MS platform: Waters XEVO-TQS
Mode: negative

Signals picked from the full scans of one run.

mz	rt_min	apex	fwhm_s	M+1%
253.966	7.05	3.5e6	13	-
290.776	7.05	3.4e6	13	-
290.968	7.05	3.3e6	11	-
253.902	7.05	3.2e6	13	-
290.648	7.05	3.0e6	11	-
230.471	7.05	3.0e6	13	-
268.690	7.05	2.9e6	16	-
175.605	7.05	2.8e6	13	-
291.160	7.05	2.7e6	13	-
231.367	7.05	2.7e6	13	-
308.381	7.05	2.7e6	13	-
253.646	7.05	2.7e6	13	-
368.364	7.05	2.7e6	13	-
269.138	7.05	2.6e6	21	-
265.041	7.05	2.6e6	24	-
269.266	7.05	2.3e6	13	-
264.849	7.05	2.3e6	21	-
264.913	7.05	2.2e6	29	-
271.251	7.05	2.1e6	21	-
217.795	7.05	1.9e6	21	-
211.009	7.05	1.8e6	16	-
95.320	7.05	1.4e6	32	-
76.817	7.05	1.2e6	40	-
217.667	7.05	1.1e6	18	-
254.542	7.09	7.3e6	13	-
254.478	7.09	6.4e6	18	-
254.414	7.09	2.7e6	11	-
265.169	7.09	2.2e6	29	-
197.052	7.09	1.6e6	29	-
309.277	7.09	1.4e6	16	-
255.182	7.13	8.8e6	11	-
255.054	7.13	8.7e6	11	-
255.118	7.13	8.5e6	13	-
254.798	7.13	8.4e6	13	-
254.990	7.13	7.8e6	11	-
254.862	7.13	7.4e6	13	-
254.926	7.13	7.3e6	11	-
254.606	7.13	7.0e6	11	-
254.734	7.13	6.9e6	13	-
254.670	7.13	6.8e6	11	-
